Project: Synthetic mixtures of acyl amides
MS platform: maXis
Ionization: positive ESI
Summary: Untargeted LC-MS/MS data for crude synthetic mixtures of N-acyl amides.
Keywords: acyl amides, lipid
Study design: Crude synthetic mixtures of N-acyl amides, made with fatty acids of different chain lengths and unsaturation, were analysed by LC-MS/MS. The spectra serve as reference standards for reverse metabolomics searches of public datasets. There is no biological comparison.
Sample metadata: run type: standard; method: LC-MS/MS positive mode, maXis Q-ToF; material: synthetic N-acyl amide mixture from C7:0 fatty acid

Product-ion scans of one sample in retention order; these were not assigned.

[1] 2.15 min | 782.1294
144.081;10000 | 145.084;1080 | 161.108;1635 | 162.111;232 | 622.031;1936 | 623.038;247

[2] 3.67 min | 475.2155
85.102;466 | 113.096;1066 | 126.022;10000 | 127.025;332 | 128.019;388 | 238.111;2600 | 239.114;288

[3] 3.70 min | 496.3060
84.081;2347 | 85.101;254 | 113.098;295 | 130.086;1786 | 147.111;1116 | 148.005;836 | 148.117;289 | 156.139;307 | 196.170;5610 | 197.173;716 | 213.196;532 | 259.202;10000 | 260.093;798 | 260.207;1470 | 280.082;327 | 291.020;284 | 296.104;246 | 298.094;476 | 299.080;266 | 337.109;240 | 350.126;228

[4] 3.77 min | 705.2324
113.096;535 | 122.028;670 | 151.984;1013 | 153.979;232 | 153.998;919 | 177.998;336 | 182.118;252 | 195.025;451 | 200.128;310 | 232.100;10000 | 233.103;869 | 234.116;1864 | 235.116;359 | 241.032;5767 | 242.034;611 | 243.026;398 | 307.114;521 | 353.121;8569 | 354.123;1405 | 355.117;570

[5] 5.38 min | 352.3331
95.050;364 | 113.097;792 | 169.169;2390 | 170.175;360 | 179.108;372 | 184.168;1700 | 195.067;321 | 208.045;321 | 225.073;690 | 241.232;505 | 352.332;10000

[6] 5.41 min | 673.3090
113.096;536 | 181.081;568 | 208.043;3984 | 209.046;1110 | 225.069;10000 | 226.073;2201 | 337.111;497 | 337.157;6187 | 338.163;1472

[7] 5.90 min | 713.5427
115.087;1186 | 182.154;3323 | 183.158;420 | 199.181;657 | 209.165;339 | 227.176;3264 | 228.173;455 | 245.186;10000 | 246.190;1445 | 339.265;1276 | 340.268;271 | 357.275;8809 | 358.279;2012 | 359.282;245

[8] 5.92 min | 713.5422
115.087;1458 | 116.071;266 | 182.154;3501 | 183.158;428 | 199.181;613 | 209.165;331 | 227.176;3174 | 228.175;474 | 245.187;10000 | 246.190;1389 | 339.265;1072 | 340.268;249 | 357.276;7236 | 358.279;1587 | 359.281;219

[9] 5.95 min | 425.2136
123.041;1445 | 133.027;845 | 179.070;635 | 237.109;815 | 238.085;551 | 239.089;635 | 250.087;641 | 252.102;659 | 254.090;456 | 266.079;1709 | 267.085;773 | 267.124;522 | 270.111;492 | 278.079;1259 | 283.082;858 | 284.094;515 | 296.091;779 | 298.108;10000 | 299.115;923 | 313.118;1769

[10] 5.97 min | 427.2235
113.095;244 | 137.060;311 | 204.065;230 | 238.087;216 | 239.093;495 | 254.084;303 | 255.091;226 | 256.095;781 | 265.101;216 | 266.082;2006 | 267.089;1168 | 268.087;290 | 270.111;658 | 283.085;978 | 284.092;431 | 298.108;10000 | 299.111;2336 | 313.119;221 | 315.132;339

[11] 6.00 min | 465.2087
113.097;764 | 120.011;216 | 120.995;803 | 122.027;1203 | 131.995;251 | 151.983;748 | 153.999;461 | 178.000;811 | 182.116;795 | 186.095;706 | 195.025;302 | 216.106;417 | 232.100;10000 | 233.104;1154 | 234.114;1581 | 235.119;209 | 241.031;1912 | 242.035;287 | 353.121;1016 | 354.125;241

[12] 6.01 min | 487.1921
175.983;605 | 178.124;490 | 179.120;255 | 194.087;334 | 199.982;224 | 217.990;259 | 222.110;4790 | 223.114;598 | 232.103;229 | 254.083;1940 | 255.083;548 | 256.099;1593 | 257.096;396 | 263.012;1333 | 264.018;242 | 286.055;316 | 287.060;275 | 288.070;5005 | 289.074;633 | 290.068;567 | 329.096;363 | 330.081;1752 | 331.090;334 | 358.078;205 | 375.103;8521 | 376.106;1188 | 377.101;862 | 487.192;10000

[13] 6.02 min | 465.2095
113.096;859 | 120.011;253 | 120.995;784 | 122.027;1600 | 138.127;293 | 151.983;912 | 153.999;452 | 178.000;860 | 182.118;790 | 186.095;599 | 195.026;311 | 216.105;252 | 232.101;10000 | 233.104;1296 | 234.115;1522 | 241.032;1755 | 353.121;768

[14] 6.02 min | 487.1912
138.126;231 | 166.047;316 | 175.982;668 | 178.122;461 | 199.980;201 | 222.111;4307 | 223.113;701 | 230.105;287 | 232.103;433 | 248.116;231 | 254.083;2754 | 255.084;433 | 256.098;2200 | 263.012;1523 | 286.053;479 | 287.058;302 | 288.070;4141 | 289.074;972 | 290.072;526 | 329.096;991 | 330.081;1512 | 331.086;414 | 332.077;228 | 367.223;231 | 375.103;9238 | 376.105;1608 | 377.098;1143 | 487.191;10000

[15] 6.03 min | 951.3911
222.110;314 | 288.071;450 | 375.102;549 | 487.191;10000 | 488.194;2426 | 489.189;1107

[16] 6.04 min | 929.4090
107.993;341 | 154.000;848 | 177.999;840 | 182.119;1307 | 186.094;384 | 200.127;323 | 216.105;480 | 223.020;583 | 232.100;8179 | 233.102;1030 | 234.116;2798 | 235.121;417 | 241.030;1486 | 307.116;1293 | 335.113;740 | 336.111;511 | 353.121;10000 | 354.126;1813 | 355.123;668 | 356.123;329 | 393.275;710 | 419.200;988 | 447.199;789 | 449.195;477 | 465.211;5259 | 466.213;1797 | 467.214;529 | 487.189;438

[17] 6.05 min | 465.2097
113.096;607 | 120.996;684 | 122.027;1376 | 138.128;225 | 151.984;934 | 154.001;508 | 177.997;521 | 182.118;786 | 186.095;893 | 195.025;311 | 216.108;317 | 232.101;10000 | 233.104;1268 | 234.115;1266 | 241.032;1826 | 353.122;640 | 381.223;255

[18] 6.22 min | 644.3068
109.064;334 | 123.038;504 | 195.098;382 | 207.101;395 | 295.183;395 | 321.250;612 | 333.204;573 | 333.249;765 | 335.268;10000 | 336.273;1334 | 484.211;534 | 486.204;565 | 532.217;330 | 533.215;334 | 644.315;1290

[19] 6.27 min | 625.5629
183.186;283 | 184.170;4412 | 185.173;524 | 201.196;9043 | 202.200;1088 | 313.286;10000 | 314.289;2019 | 315.291;228

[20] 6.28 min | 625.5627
183.186;345 | 184.170;4929 | 185.173;640 | 201.196;10000 | 202.200;1281 | 313.286;9790 | 314.289;1987 | 315.291;221

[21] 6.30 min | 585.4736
85.101;207 | 181.086;276 | 183.185;335 | 184.169;5415 | 185.173;997 | 201.196;10000 | 202.198;1148 | 203.203;213 | 311.149;202 | 313.285;8330 | 314.286;2285 | 335.269;1720 | 336.272;292

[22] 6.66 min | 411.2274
183.063;202 | 212.105;414 | 222.085;244 | 223.104;250 | 224.071;234 | 224.103;215 | 238.099;298 | 239.096;417 | 240.102;202 | 250.084;627 | 251.095;287 | 254.119;1371 | 255.123;303 | 267.089;1365 | 268.093;805 | 282.113;10000 | 283.119;1689 | 284.116;303 | 299.138;369

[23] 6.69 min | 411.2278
121.063;443 | 133.100;363 | 144.080;272 | 209.077;307 | 212.109;353 | 223.095;688 | 250.087;862 | 251.097;325 | 254.116;1826 | 255.121;698 | 267.092;1282 | 268.093;265 | 282.113;10000 | 283.116;1135 | 299.140;395

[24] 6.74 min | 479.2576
113.096;221 | 123.041;224 | 144.079;265 | 192.049;864 | 193.051;213 | 209.074;657 | 238.053;10000 | 239.058;1005 | 240.045;685 | 255.082;1917 | 256.077;304 | 257.079;276 | 277.141;282 | 321.167;566 | 350.140;425 | 367.170;1873 | 368.173;318 | 417.266;243 | 461.245;436 | 479.257;398

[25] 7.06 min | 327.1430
77.039;1887 | 105.046;1520 | 123.080;921 | 135.077;1144 | 149.095;1077 | 152.063;6505 | 153.069;10000 | 154.074;2287 | 168.060;1687 | 169.064;1099 | 175.013;965 | 179.058;1121 | 215.025;4185 | 216.033;1309 | 228.094;2819 | 229.103;1709 | 233.036;9374 | 234.037;1742 | 251.046;8857 | 252.047;1354

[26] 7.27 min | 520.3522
96.018;396 | 136.074;539 | 144.080;10000 | 145.083;1335 | 148.077;1021 | 165.100;901 | 177.087;377 | 256.172;801 | 257.173;391 | 277.192;939 | 333.164;439

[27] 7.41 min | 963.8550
170.154;910 | 241.228;4565 | 242.231;750 | 352.333;3979 | 353.332;1045 | 370.343;2421 | 371.346;612 | 482.432;10000 | 483.435;3074 | 484.438;460

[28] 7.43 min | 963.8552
170.154;1306 | 241.227;6421 | 242.231;1138 | 352.332;5366 | 353.331;1372 | 370.343;3286 | 371.346;779 | 482.432;10000 | 483.436;3037 | 484.437;529 | 504.413;309

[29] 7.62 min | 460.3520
107.084;328 | 123.080;433 | 223.092;630 | 330.252;411 | 331.238;300 | 332.246;287 | 442.340;1141 | 460.351;10000

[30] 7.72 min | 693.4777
253.100;394 | 311.149;292 | 349.157;308 | 693.475;10000

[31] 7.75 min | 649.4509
137.057;170 | 165.091;138 | 649.449;10000

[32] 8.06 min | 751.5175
209.079;376 | 271.116;447 | 351.142;371 | 367.170;361 | 751.515;10000

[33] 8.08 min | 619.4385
123.043;94 | 139.075;87 | 195.103;72 | 197.075;88 | 247.936;67 | 267.943;58 | 269.936;80 | 289.945;113 | 290.924;98 | 311.947;105 | 331.953;186 | 333.952;71 | 351.961;156 | 373.969;83 | 391.971;61 | 393.971;275 | 395.967;77 | 413.978;173 | 415.975;80 | 455.990;226 | 457.989;111 | 475.992;358 | 477.990;479 | 478.987;82 | 540.004;1478 | 541.009;116 | 558.010;226 | 619.439;10000

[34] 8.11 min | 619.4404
125.992;55 | 137.058;57 | 289.940;97 | 331.953;143 | 351.952;81 | 353.962;77 | 391.976;84 | 393.970;158 | 413.974;114 | 415.974;88 | 455.986;249 | 457.999;58 | 475.992;156 | 477.990;294 | 540.004;1028 | 541.012;88 | 558.015;282 | 559.023;73 | 619.440;10000

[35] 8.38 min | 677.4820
123.041;134 | 193.083;180 | 211.093;156 | 251.094;138 | 309.166;171 | 311.155;128 | 335.183;153 | 675.400;148 | 675.474;129 | 677.480;10000

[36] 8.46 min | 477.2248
111.116;1129 | 123.043;444 | 131.048;236 | 171.004;451 | 279.063;10000 | 280.068;2267 | 389.172;388 | 474.339;517 | 475.344;320 | 477.224;6030

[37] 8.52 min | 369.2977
123.042;454 | 144.080;3889 | 145.087;328 | 170.155;732 | 177.091;328 | 237.106;480 | 369.298;10000

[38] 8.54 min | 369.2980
95.087;211 | 121.102;323 | 123.043;374 | 143.073;300 | 144.081;10000 | 145.083;393 | 161.106;264 | 170.158;220 | 209.080;211 | 354.283;261 | 369.300;7461

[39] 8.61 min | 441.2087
123.041;10000 | 123.082;2800 | 137.058;4233 | 181.085;3799 | 191.105;2634 | 193.083;4600 | 221.116;2900 | 235.132;3167 | 237.109;7002 | 293.142;2966

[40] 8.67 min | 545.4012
123.043;374 | 137.060;492 | 209.079;553 | 223.092;331 | 237.110;310 | 543.406;813 | 545.401;10000

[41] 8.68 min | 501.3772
107.087;291 | 123.042;789 | 123.082;356 | 137.058;266 | 237.116;353 | 249.110;266 | 277.129;311 | 501.377;10000

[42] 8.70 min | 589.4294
97.064;550 | 121.061;319 | 123.041;550 | 125.059;327 | 137.059;442 | 179.073;303 | 181.083;442 | 193.087;319 | 237.107;418 | 375.157;343 | 587.437;307 | 587.498;434 | 589.428;10000

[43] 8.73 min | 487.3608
137.055;361 | 209.082;527 | 211.094;337 | 487.361;10000

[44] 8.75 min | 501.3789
123.039;695 | 123.082;388 | 153.046;275 | 165.054;328 | 197.074;332 | 223.091;282 | 237.111;498 | 249.148;275 | 253.103;445 | 445.332;356 | 501.377;10000

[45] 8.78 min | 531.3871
123.042;882 | 195.103;325 | 197.080;696 | 209.082;285 | 251.090;305 | 283.120;259 | 529.356;481 | 531.387;10000

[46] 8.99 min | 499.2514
121.062;3914 | 123.041;10000 | 123.077;3120 | 137.056;4863 | 178.092;2477 | 179.067;3333 | 181.085;4924 | 195.096;2629 | 209.081;2568 | 223.090;6880 | 235.135;3823 | 237.108;4373 | 281.137;3394 | 283.151;2812 | 305.167;2568 | 497.268;3669

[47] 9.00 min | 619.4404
123.043;386 | 125.025;377 | 193.084;396 | 197.076;396 | 223.092;424 | 251.126;396 | 255.123;377 | 256.129;367 | 277.143;372 | 281.134;457 | 331.949;701 | 351.953;605 | 393.971;796 | 395.965;362 | 413.984;925 | 415.968;848 | 455.986;982 | 457.980;548 | 475.992;944 | 477.993;2230 | 478.983;620 | 540.007;5845 | 541.004;620 | 558.016;2012 | 617.438;1324 | 619.440;10000

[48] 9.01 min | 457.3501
121.061;820 | 123.041;974 | 135.116;335 | 137.059;446 | 139.073;418 | 179.107;327 | 181.082;702 | 197.080;623 | 205.083;300 | 209.080;521 | 237.111;457 | 267.112;320 | 295.153;390 | 457.349;10000

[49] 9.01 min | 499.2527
123.041;10000 | 124.049;2676 | 137.057;3733 | 139.075;5986 | 169.087;4260 | 181.084;9893 | 183.061;2781 | 197.084;2993 | 207.103;2888 | 209.074;4929 | 221.118;2888 | 237.108;4788 | 251.132;3240 | 253.098;2747 | 293.139;3135 | 295.153;2922 | 309.130;2747 | 309.174;3135 | 497.233;3098 | 497.276;4189

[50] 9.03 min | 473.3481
109.100;446 | 123.042;921 | 123.083;499 | 197.079;516 | 223.093;557 | 417.328;715 | 473.347;10000

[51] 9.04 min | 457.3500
123.039;528 | 151.110;333 | 181.084;574 | 197.079;479 | 257.099;358 | 325.164;341 | 385.186;341 | 455.335;487 | 457.351;10000
